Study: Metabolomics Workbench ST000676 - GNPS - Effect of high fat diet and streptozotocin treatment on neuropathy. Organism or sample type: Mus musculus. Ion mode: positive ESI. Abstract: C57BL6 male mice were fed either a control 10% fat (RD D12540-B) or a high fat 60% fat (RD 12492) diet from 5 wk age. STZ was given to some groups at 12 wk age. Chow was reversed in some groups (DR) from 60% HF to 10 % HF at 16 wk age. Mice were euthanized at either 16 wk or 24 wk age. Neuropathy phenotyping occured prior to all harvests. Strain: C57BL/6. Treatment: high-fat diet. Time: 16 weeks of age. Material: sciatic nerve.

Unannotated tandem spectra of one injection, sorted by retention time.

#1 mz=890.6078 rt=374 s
613.555 53
705.580 100
792.660 3
807.569 6
830.529 2
832.587 5
873.585 21

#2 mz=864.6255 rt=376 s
184.074 10
679.565 25
806.569 100

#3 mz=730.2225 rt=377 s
86.097 2
125.001 3
184.072 100
185.076 7
308.296 8
310.318 4
532.515 3
550.513 5
588.502 4
589.512 6
711.584 3
712.575 12

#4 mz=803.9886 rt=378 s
125.001 3
146.983 4
184.074 100
219.176 4
413.269 4
478.326 3
489.219 4
587.518 4
599.494 5
603.531 5
604.530 15
617.558 4
618.555 62
619.550 3
621.483 54
623.623 4
641.616 3
641.648 4
688.639 6
745.481 67
758.557 6
760.434 4
782.566 37
783.567 43
784.575 8
784.601 3
785.594 6
785.639 13
785.683 5
786.571 3
801.084 5

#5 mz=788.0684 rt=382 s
184.073 5
603.534 100
782.560 3

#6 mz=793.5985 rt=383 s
184.073 4
605.548 5
606.553 36
607.558 31
608.560 100
650.520 3
651.528 3
652.528 16

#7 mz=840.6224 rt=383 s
184.072 4
655.565 100
699.534 81
782.570 38

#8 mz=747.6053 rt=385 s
184.073 100
185.077 11
339.288 6
340.292 7
567.555 3
585.552 5
603.533 6
604.541 77
606.544 6
730.551 10
745.230 3

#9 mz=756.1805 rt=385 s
124.999 6
184.073 100
185.071 7
262.254 8
551.510 12
558.538 25
738.573 7
738.593 4
753.569 16
754.527 14

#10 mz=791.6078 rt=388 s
605.550 20
606.552 100
650.522 23

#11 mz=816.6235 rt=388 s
184.073 9
389.304 3
631.565 100
675.533 46
758.568 74

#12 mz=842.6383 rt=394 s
184.073 10
657.579 30
701.550 3
784.586 100

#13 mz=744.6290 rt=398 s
252.269 4
264.269 20
282.280 3
300.290 2
534.526 8
546.526 42
548.541 6
564.537 51
582.545 6
602.519 3
603.527 19
726.589 100

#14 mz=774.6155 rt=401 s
184.073 4
292.300 5
305.284 3
339.289 12
385.273 100
390.277 72
464.311 3
508.282 12
633.524 49
756.532 8
772.072 3

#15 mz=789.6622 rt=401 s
184.072 10
603.533 11
604.537 100
605.548 6
731.606 22

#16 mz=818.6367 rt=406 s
184.073 17
677.549 14
760.587 100

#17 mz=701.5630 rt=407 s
311.258 61
312.262 57
313.274 68
314.278 61
337.275 26
338.278 29
339.289 12
340.294 14
362.249 5
363.251 5
364.263 14
365.265 13
388.263 32
389.265 38
390.278 31
391.280 37
434.272 4
435.270 4
437.290 5
463.301 3
559.512 6
560.512 100
683.520 8
699.289 4

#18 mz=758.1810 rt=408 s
124.998 3
184.072 100
185.077 3
480.309 3
733.622 4
736.577 3
739.618 3
755.607 5

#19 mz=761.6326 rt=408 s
86.098 4
125.000 10
184.073 100
184.856 4
184.963 7
185.076 40
496.339 4
497.344 5
505.348 3
578.521 4
759.163 21

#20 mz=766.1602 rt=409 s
86.096 3
184.074 63
185.076 28
186.076 39
187.077 18
188.092 3
478.330 5
577.556 5
578.541 5
625.518 63
625.541 21
707.503 8
761.586 100
763.161 8

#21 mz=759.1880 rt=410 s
124.999 2
184.072 100
185.076 7
560.522 3
578.559 3
740.586 6
741.605 4
757.176 2
757.567 5
757.606 2

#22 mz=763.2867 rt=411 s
125.000 4
184.073 100
185.076 35
186.078 20
761.156 3

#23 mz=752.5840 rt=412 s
203.179 4
204.182 3
270.230 3
292.301 3
293.305 3
361.274 49
362.278 78
363.279 57
388.293 4
389.295 3
390.277 35
391.280 56
392.283 31
484.284 3
485.286 7
486.287 6
572.541 6
590.550 5
609.525 5
610.526 9
611.535 100
734.543 9
750.145 3

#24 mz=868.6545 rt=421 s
184.073 9
683.597 45
810.602 100

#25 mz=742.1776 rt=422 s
184.078 8
264.261 14
264.281 9
278.283 17
282.285 11
544.522 10
544.555 26
550.548 17
550.568 4
550.595 4
562.551 34
562.577 8
568.576 2
580.593 2
601.508 12
601.523 26
603.538 10
627.529 3
627.549 2
724.599 100
724.634 30
724.662 2

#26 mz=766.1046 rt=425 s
164.008 10
184.079 7
185.077 10
293.285 13
361.262 5
361.287 10
362.274 14
378.278 39
379.287 27
387.296 61
387.307 15
388.268 10
388.297 100
389.284 30
574.554 24
586.549 30
586.572 12
603.545 31
604.534 25
623.531 13
624.520 31
624.551 56
625.486 25
625.507 63
625.538 77
723.474 71
723.498 67
766.097 28

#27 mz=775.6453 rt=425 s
184.073 100
185.076 18
313.274 19
314.278 14
339.290 19
340.294 18
577.513 14
578.523 53
595.542 6
596.531 21
613.597 6
773.137 5

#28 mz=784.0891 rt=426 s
125.000 3
146.984 5
184.073 100
185.076 6
262.254 6
264.264 2
577.535 2
578.531 8
586.520 3
586.561 20
588.579 3
599.498 3
600.503 12
600.544 4
602.571 2
603.589 4
604.539 5
604.575 17
621.602 5
628.532 5
628.564 3
642.541 11
722.525 2
724.487 19
724.520 7
760.589 5
765.635 7
766.619 61
766.678 2
781.634 3
782.586 3
784.087 3

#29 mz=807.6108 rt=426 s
184.074 2
262.253 14
263.256 9
608.579 2
609.581 12
611.593 2
626.588 7
627.591 41
645.602 6
749.591 2
788.642 2
789.644 100

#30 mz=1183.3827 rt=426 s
272.131 1
289.151 5
402.229 3
527.308 1
614.324 2
713.402 3
826.478 1
831.027 2
880.568 1
887.582 4
902.473 2
937.102 6
978.536 1
993.655 6
1014.559 2
1015.565 1
1049.645 2
1050.188 8
1050.695 1
1087.334 8
1116.767 2
1120.002 1
1120.366 33
1120.703 7
1121.014 1
1123.717 4
1123.751 1
1139.373 5
1161.651 2
1173.257 8
1173.760 1
1177.388 2
1177.710 10
1178.045 1
1179.611 1
1183.385 100
